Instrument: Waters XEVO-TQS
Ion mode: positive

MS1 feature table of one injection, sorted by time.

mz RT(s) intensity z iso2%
167.257 351 3.4e6 - -
160.729 351 3.3e6 - -
144.600 351 3.0e6 - -
96.724 351 2.5e6 - -
182.747 352 4.7e6 - -
182.427 352 2.8e6 - -
143.703 353 3.7e6 - -
144.792 353 3.1e6 - -
199.324 353 3.0e6 - -
118.357 353 2.8e6 - -
97.748 354 4.8e6 - -
187.611 354 4.7e6 - -
115.669 354 3.2e6 - -
144.728 354 3.0e6 - -
117.461 354 3.0e6 - -
187.483 354 2.8e6 - -
142.295 354 2.7e6 - -
149.016 354 2.5e6 - -
348.904 355 7.1e6 - -
344.616 355 7.1e6 - -
327.398 355 6.7e6 - -
187.995 355 6.7e6 - -
348.584 355 6.5e6 - -
349.096 355 6.5e6 - -
344.872 355 6.1e6 - -
187.675 355 6.1e6 - -
344.744 355 6.1e6 - -
349.224 355 6.0e6 - -
344.808 355 5.6e6 - -
345.000 355 5.6e6 - -
348.520 355 5.5e6 - -
327.462 355 5.4e6 - -
161.177 355 5.1e6 - -
344.680 355 4.9e6 - -
345.064 355 4.8e6 - -
327.526 355 4.7e6 - -
345.128 355 4.1e6 - -
345.192 355 4.0e6 - -
122.198 355 3.8e6 - -
98.196 355 3.8e6 - -
85.075 355 3.3e6 - -
144.472 355 2.6e6 - -
55.568 355 2.5e6 - -
187.739 356 6.0e6 - -
349.288 356 5.6e6 - -
166.233 356 3.3e6 - -
171.098 356 3.0e6 - -
144.664 356 2.9e6 - -
73.682 356 2.5e6 - -
112.789 356 2.4e6 - -
187.803 357 6.6e6 - -
188.187 357 6.2e6 - -
188.251 357 6.1e6 - -
348.456 357 3.8e6 - -
112.149 357 2.9e6 - -
188.315 358 6.1e6 - -
187.547 358 5.1e6 - -
177.114 358 3.6e6 - -
160.857 358 3.2e6 - -
184.923 358 3.0e6 - -
148.824 358 2.8e6 - -
187.867 359 6.1e6 - -
124.246 359 4.6e6 - -
97.620 359 4.6e6 - -
188.379 359 4.2e6 - -
139.223 359 3.9e6 - -
111.957 359 3.1e6 - -
138.455 359 3.0e6 - -
176.794 359 2.9e6 - -
115.605 359 2.8e6 - -
160.985 359 2.4e6 - -
279.138 360 4.4e6 - -
116.117 360 3.5e6 - -
161.113 360 3.5e6 - -
181.595 360 3.5e6 - -
111.381 360 3.1e6 - -
184.731 360 2.9e6 - -
177.050 360 2.8e6 - -
113.045 361 3.8e6 - -
141.463 361 3.3e6 - -
142.679 361 2.7e6 - -
279.202 362 3.8e6 - -
84.627 362 3.2e6 - -
182.171 362 3.0e6 - -
144.088 363 3.4e6 - -
278.498 363 3.3e6 - -
176.986 363 3.2e6 - -
148.952 363 3.1e6 - -
117.333 363 2.9e6 - -
141.399 363 2.9e6 - -
177.306 363 2.3e6 - -
144.344 364 4.3e6 - -
97.108 364 4.0e6 - -
278.562 364 3.7e6 - -
160.793 364 3.4e6 - -
159.193 364 3.0e6 - -
181.659 364 3.0e6 - -
167.257 364 2.9e6 - -
189.019 364 2.9e6 - -
149.144 364 2.6e6 - -
111.893 364 2.4e6 - -
166.105 365 6.3e6 - -
148.760 365 3.4e6 - -
160.601 365 3.2e6 - -
140.439 365 2.9e6 - -
170.906 365 2.8e6 - -
177.178 365 2.8e6 - -
165.593 366 6.7e6 - -
165.657 366 6.5e6 - -
165.785 366 6.4e6 - -
166.169 366 6.0e6 - -
165.529 366 5.6e6 - -
165.465 366 5.5e6 - -
166.297 366 5.1e6 - -
166.233 366 5.1e6 - -
173.402 366 3.8e6 - -
185.051 366 3.4e6 - -
227.038 366 2.9e6 - -
184.411 366 2.7e6 - -
129.814 366 2.6e6 - -
278.434 366 2.6e6 - -
98.068 367 4.4e6 - -
55.760 367 4.0e6 - -
121.558 367 3.2e6 - -
96.980 367 3.0e6 - -
96.852 367 2.6e6 - -
126.038 367 2.5e6 - -
199.324 368 3.2e6 - -
282.787 368 2.3e6 - -
182.939 369 5.2e6 - -
145.112 369 3.5e6 - -
219.486 369 2.7e6 - -
145.048 369 2.4e6 - -
115.669 370 4.3e6 - -
115.925 370 3.5e6 - -
85.139 370 3.3e6 - -
182.683 370 3.3e6 - -
111.381 370 3.2e6 - -
99.156 370 3.2e6 - -
157.273 370 2.8e6 - -
166.361 370 2.7e6 - -
176.858 370 2.7e6 - -
84.691 370 2.6e6 - -
125.910 370 2.5e6 - -
84.883 370 2.3e6 - -
143.960 371 3.8e6 - -
115.861 371 3.8e6 - -
98.516 371 3.5e6 - -
140.759 371 3.5e6 - -
389.099 372 7.2e6 - -
371.178 372 7.1e6 - -
370.666 372 7.1e6 - -
388.779 372 6.8e6 - -
370.602 372 6.3e6 - -
392.683 372 5.9e6 - -
370.730 372 5.9e6 - -
371.242 372 5.8e6 - -
371.050 372 5.4e6 - -
393.067 372 5.4e6 - -
371.306 372 5.1e6 - -
389.291 372 4.5e6 - -
200.220 372 3.7e6 - -
142.679 372 3.0e6 - -
173.466 372 2.7e6 - -
160.665 372 2.6e6 - -
389.035 373 7.1e6 - -
370.922 373 7.0e6 - -
393.131 373 6.9e6 - -
370.794 373 6.9e6 - -
392.939 373 6.8e6 - -
388.843 373 6.8e6 - -
393.003 373 6.6e6 - -
392.747 373 6.4e6 - -
388.971 373 5.6e6 - -
370.538 373 5.2e6 - -
387.435 373 4.6e6 - -
371.370 373 4.6e6 - -
393.259 373 4.6e6 - -
176.730 373 3.8e6 - -
128.278 374 6.7e6 - -
127.574 374 5.0e6 - -
142.167 374 3.6e6 - -
161.049 374 3.4e6 - -
141.143 374 3.2e6 - -
99.220 374 2.6e6 - -
144.664 374 2.4e6 - -
176.922 375 3.9e6 - -
141.527 375 3.2e6 - -
97.492 375 3.1e6 - -
117.269 376 3.6e6 - -
115.733 376 3.3e6 - -
125.974 377 3.6e6 - -
160.601 377 3.4e6 - -
148.696 377 3.0e6 - -
140.439 377 2.7e6 - -
116.565 377 2.5e6 - -
177.498 378 5.8e6 - -
110.485 378 4.3e6 - -
115.797 378 3.7e6 - -
178.458 378 3.5e6 - -
149.144 378 2.7e6 - -
98.004 379 5.2e6 - -
166.681 379 5.1e6 - -
121.750 379 4.8e6 - -
143.127 379 4.7e6 - -
123.478 379 3.4e6 - -
142.551 379 3.3e6 - -
55.632 379 3.3e6 - -
98.196 379 2.5e6 - -
177.626 380 7.2e6 - -
177.690 380 6.8e6 - -
177.562 380 5.7e6 - -
125.846 380 3.2e6 - -
176.666 380 3.0e6 - -
120.790 380 2.8e6 - -
182.171 380 2.8e6 - -
125.334 380 2.7e6 - -
198.556 381 5.0e6 - -
117.525 381 4.6e6 - -
182.491 381 3.9e6 - -
139.223 381 3.0e6 - -
96.724 381 2.8e6 - -
178.330 382 5.8e6 - -
124.566 382 4.6e6 - -
178.266 383 6.6e6 - -
198.684 383 5.5e6 - -
183.195 383 4.5e6 - -
181.403 383 3.9e6 - -
142.871 384 3.9e6 - -
176.922 384 3.5e6 - -
55.568 384 3.2e6 - -
199.324 384 2.8e6 - -
127.894 385 6.6e6 - -
125.014 385 5.7e6 - -
124.246 385 3.9e6 - -
197.852 385 3.6e6 - -
116.053 385 3.4e6 - -
144.664 385 2.9e6 - -
197.916 386 4.3e6 - -
156.312 386 3.7e6 - -
115.605 386 3.2e6 - -
140.759 386 3.0e6 - -
166.489 386 2.9e6 - -
145.048 386 2.8e6 - -
414.829 387 5.8e6 - -
125.078 387 5.7e6 - -
140.887 387 3.4e6 - -
198.108 387 3.3e6 - -
86.547 387 2.9e6 - -
198.300 387 2.7e6 - -
111.765 387 2.3e6 - -
433.007 388 7.1e6 - -
433.199 388 7.0e6 - -
432.751 388 6.5e6 - -
432.879 388 6.3e6 - -
433.071 388 6.3e6 - -
436.975 388 6.2e6 - -
432.815 388 6.1e6 - -
433.263 388 6.1e6 - -
432.943 388 6.1e6 - -
124.822 388 5.9e6 - -
437.103 388 5.8e6 - -
124.758 388 5.7e6 - -
415.021 388 5.3e6 - -
124.630 388 4.9e6 - -
178.714 388 4.4e6 - -
56.016 388 4.2e6 - -
198.044 388 4.0e6 - -
436.847 388 3.8e6 - -
129.814 388 3.1e6 - -
144.024 388 2.9e6 - -
84.947 388 2.8e6 - -
98.516 388 2.6e6 - -
176.602 388 2.6e6 - -
182.299 388 2.5e6 - -
125.206 389 5.1e6 - -
437.039 389 4.6e6 - -
179.226 389 3.9e6 - -
111.381 389 3.6e6 - -
142.551 389 2.9e6 - -
172.698 390 4.7e6 - -
125.270 390 4.7e6 - -
181.979 390 4.0e6 - -
124.886 391 6.7e6 - -
128.662 391 6.6e6 - -
124.694 391 6.5e6 - -
124.502 391 4.2e6 - -
278.626 391 4.0e6 - -
176.794 391 3.4e6 - -
198.364 391 2.7e6 - -
124.950 392 6.7e6 - -
129.366 392 5.0e6 - -
179.034 392 4.5e6 - -
219.550 392 4.2e6 - -
178.394 392 3.8e6 - -
198.172 392 3.4e6 - -
55.696 392 3.3e6 - -
125.334 392 3.2e6 - -
178.842 393 5.1e6 - -
165.465 393 4.9e6 - -
128.534 393 4.8e6 - -
179.098 393 4.6e6 - -
178.970 393 4.2e6 - -
99.092 393 3.9e6 - -
172.570 393 3.6e6 - -
176.986 393 3.1e6 - -
140.951 393 3.1e6 - -
181.531 393 3.1e6 - -
160.537 393 2.9e6 - -
182.811 394 5.4e6 - -
160.921 394 4.2e6 - -
178.586 394 3.6e6 - -
142.103 394 3.3e6 - -
199.324 394 2.8e6 - -
159.193 394 2.6e6 - -
96.852 394 2.4e6 - -
516.085 395 5.8e6 - -
182.875 395 5.5e6 - -
178.650 395 4.6e6 - -
97.684 395 3.9e6 - -
121.622 395 3.5e6 - -
115.541 395 3.3e6 - -
515.957 395 3.2e6 - -
144.920 395 3.2e6 - -
99.988 395 2.5e6 - -
128.598 396 6.9e6 - -
58.449 396 5.4e6 - -
86.803 396 3.9e6 - -
116.693 396 3.1e6 - -
160.857 396 3.1e6 - -
182.427 396 3.0e6 - -
141.015 396 2.9e6 - -
144.984 396 2.9e6 - -
515.893 396 2.6e6 - -
122.006 397 6.2e6 - -
127.702 397 6.2e6 - -
284.835 397 6.2e6 - -
125.142 397 6.1e6 - -
285.283 397 4.6e6 - -
128.342 397 3.9e6 - -
117.269 397 3.3e6 - -
167.257 397 3.3e6 - -
115.605 397 3.2e6 - -
111.829 397 3.1e6 - -
87.059 397 2.9e6 - -
160.601 397 2.7e6 - -
128.470 398 4.6e6 - -
142.679 398 4.1e6 - -
141.911 398 3.4e6 - -
122.198 398 3.4e6 - -
219.870 398 3.0e6 - -
173.466 398 2.6e6 - -
143.127 398 2.5e6 - -
284.899 399 5.8e6 - -
285.091 399 5.8e6 - -
248.928 399 5.8e6 - -
123.542 399 5.2e6 - -
285.155 399 5.1e6 - -
98.580 399 4.0e6 - -
179.290 399 3.9e6 - -
100.116 399 3.8e6 - -
181.595 399 3.4e6 - -
100.052 399 3.3e6 - -
141.527 399 3.0e6 - -
112.213 399 2.9e6 - -
228.318 400 6.7e6 - -
249.056 400 6.3e6 - -
284.963 400 6.3e6 - -
285.219 400 5.7e6 - -
248.992 400 5.1e6 - -
178.778 400 4.9e6 - -
249.120 400 4.8e6 - -
248.608 400 4.5e6 - -
248.672 400 4.4e6 - -
248.800 400 4.2e6 - -
208.861 400 3.9e6 - -
178.906 400 3.9e6 - -
179.162 400 3.7e6 - -
208.925 400 3.5e6 - -
249.312 400 3.5e6 - -
209.053 400 3.5e6 - -
219.614 400 2.7e6 - -
284.707 401 6.7e6 - -
476.850 401 6.4e6 - -
129.302 401 6.4e6 - -
477.170 401 6.2e6 - -
477.234 401 6.0e6 - -
228.382 401 5.7e6 - -
284.643 401 5.6e6 - -
284.771 401 5.3e6 - -
285.411 401 4.7e6 - -
285.347 401 4.5e6 - -
284.515 401 4.3e6 - -
249.184 401 4.1e6 - -
166.617 401 4.1e6 - -
228.446 401 4.0e6 - -
182.555 401 3.7e6 - -
181.659 401 3.7e6 - -
121.686 401 2.8e6 - -
161.177 401 2.7e6 - -
